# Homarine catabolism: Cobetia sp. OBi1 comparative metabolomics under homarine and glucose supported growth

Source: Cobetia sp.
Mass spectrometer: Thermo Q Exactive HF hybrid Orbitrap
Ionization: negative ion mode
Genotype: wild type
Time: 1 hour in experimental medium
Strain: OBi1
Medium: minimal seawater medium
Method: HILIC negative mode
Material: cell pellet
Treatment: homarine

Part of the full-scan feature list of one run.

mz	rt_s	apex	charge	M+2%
312.902	1187	3.2e4	-	-
146.055	1188	6.1e4	-	-
212.019	1188	4.1e4	-	-
117.020	1188	3.8e4	-	-
199.062	1188	3.7e4	-	-
219.088	1188	3.4e4	-	-
73.016	1188	3.1e4	-	-
132.039	1188	3.0e4	-	-
203.057	1188	2.9e4	-	-
325.185	1189	4.6e4	-	-
61.027	1189	3.5e4	-	-
61.001	1190	1.8e5	-	-
208.934	1192	3.1e4	-	-
125.899	1193	8.3e4	-	-
132.867	1196	2.8e4	-	-
320.896	1197	3.9e4	-	-
94.994	1198	2.6e4	-	-
98.966	1208	1.3e5	-	-
183.004	1213	2.9e4	-	-
98.966	1214	1.1e5	-	-
112.998	1215	2.6e5	-	-
93.020	1215	9.7e4	-	-
120.031	1215	4.1e4	-	-
283.629	1215	3.1e4	-	-
147.056	1215	2.6e4	-	-
416.842	1217	3.0e4	-	-
153.066	1217	2.8e4	-	-
210.059	1218	1.3e5	-	-
68.024	1218	5.3e4	-	-
255.100	1218	4.0e4	-	-
190.062	1218	3.0e4	-	-
220.084	1218	2.9e4	-	-
116.024	1219	1.3e5	-	-
117.020	1219	3.9e4	-	-
199.073	1219	3.2e4	-	-
181.073	1219	2.6e4	-	-
99.019	1220	2.7e5	-	-
98.966	1220	1.2e5	-	-
61.998	1220	9.6e4	-	-
107.037	1220	5.9e4	-	-
172.051	1220	4.8e4	-	-
61.036	1220	4.7e4	-	-
61.027	1220	3.9e4	-	-
203.057	1220	3.4e4	-	-
137.071	1220	2.6e4	-	-
190.081	1220	2.6e4	-	-
194.057	1220	2.6e4	-	-
134.046	1221	2.8e4	-	-
195.906	1221	2.6e4	-	-
61.002	1225	1.1e5	-	-
272.922	1225	2.6e4	-	-
98.024	1226	2.6e5	-	-
123.030	1226	5.7e4	-	-
61.017	1226	4.2e4	-	-
160.070	1226	2.6e4	-	-
262.908	1227	4.8e4	-	-
112.985	1229	1.2e5	-	-
140.993	1229	5.6e4	-	-
94.963	1229	2.6e4	-	-
99.019	1231	2.3e5	-	-
142.050	1231	9.5e4	-	-
61.003	1231	4.4e4	-	-
212.016	1231	3.2e4	-	-
229.084	1231	2.9e4	-	-
69.016	1232	2.9e4	-	-
98.966	1233	1.1e5	-	-
328.879	1237	3.9e4	-	-
61.010	1239	3.3e4	-	-
212.019	1239	2.9e4	-	-
96.976	1240	2.7e5	-	-
125.899	1240	7.5e4	-	-
107.037	1244	4.4e4	-	-
98.966	1246	1.1e5	-	-
227.457	1248	3.7e4	-	-
61.002	1249	1.8e5	-	-
211.074	1250	3.1e4	-	-
150.962	1250	2.9e4	-	-
140.009	1250	2.7e4	-	-
246.100	1252	3.0e4	-	-
156.041	1252	2.7e4	-	-
132.029	1252	2.6e4	-	-
61.017	1253	5.7e4	-	-
125.899	1258	5.9e4	-	-
122.987	1263	2.9e4	-	-
93.020	1264	1.0e5	-	-
120.031	1264	2.7e4	-	-
237.089	1264	2.6e4	-	-
68.024	1265	5.8e4	-	-
167.057	1265	4.8e4	-	-
98.966	1266	1.1e5	-	-
212.018	1266	3.2e4	-	-
78.972	1266	2.7e4	-	-
61.008	1267	3.0e4	-	-
61.026	1267	2.9e4	-	-
84.044	1267	2.9e4	-	-
218.068	1268	3.1e4	-	-
160.909	1269	5.8e4	-	-
96.976	1271	2.6e5	-	-
93.020	1271	6.3e4	-	-
212.016	1271	2.8e4	-	-
98.966	1272	9.5e4	-	-
151.070	1272	2.7e4	-	-
174.962	1272	2.6e4	-	-
234.886	1272	2.6e4	-	-
158.908	1274	6.6e4	-	-
200.898	1275	2.7e4	-	-
229.084	1277	3.2e4	-	-
226.073	1277	2.8e4	-	-
117.020	1278	4.5e4	-	-
125.071	1278	3.5e4	-	-
158.055	1278	2.9e4	-	-
92.013	1279	2.6e4	-	-
172.071	1282	2.7e4	-	-
61.003	1283	5.8e4	-	-
75.993	1283	2.7e4	-	-
61.017	1284	3.7e4	-	-
96.976	1285	2.7e5	-	-
107.933	1285	8.0e4	-	-
241.085	1286	3.0e4	-	-
167.046	1286	2.7e4	-	-
98.966	1287	8.2e4	-	-
61.008	1289	3.6e4	-	-
227.455	1289	2.9e4	-	-
93.020	1290	3.6e4	-	-
300.980	1290	3.1e4	-	-
69.016	1290	2.7e4	-	-
61.027	1291	4.4e4	-	-
136.014	1292	3.1e4	-	-
180.041	1293	2.9e4	-	-
131.043	1294	2.8e4	-	-
127.039	1294	2.7e4	-	-
163.051	1294	2.6e4	-	-
215.094	1295	3.0e4	-	-
75.993	1298	2.7e4	-	-
61.027	1299	2.8e4	-	-
92.974	1303	2.9e4	-	-
276.932	1305	2.6e4	-	-
61.009	1306	2.8e4	-	-
178.073	1310	4.1e4	-	-
146.024	1311	8.3e4	-	-
61.004	1311	3.6e4	-	-
111.019	1312	2.4e5	-	-
110.043	1312	1.4e5	-	-
165.078	1312	9.5e4	-	-
135.067	1312	9.0e4	-	-
119.035	1312	5.7e4	-	-
156.056	1312	5.2e4	-	-
137.071	1312	4.0e4	-	-
83.032	1312	3.7e4	-	-
123.067	1312	3.7e4	-	-
144.020	1312	3.5e4	-	-
119.048	1312	3.4e4	-	-
226.073	1312	3.3e4	-	-
82.048	1312	3.2e4	-	-
206.068	1312	2.9e4	-	-
61.009	1312	2.9e4	-	-
123.503	1312	2.6e4	-	-
134.894	1313	1.3e5	-	-
98.966	1313	1.1e5	-	-
162.030	1313	5.4e4	-	-
136.014	1313	3.7e4	-	-
227.458	1313	3.6e4	-	-
61.027	1313	3.0e4	-	-
160.070	1313	2.7e4	-	-
267.073	1315	9.1e4	-	-
171.019	1315	3.6e4	-	-
146.046	1315	2.7e4	-	-
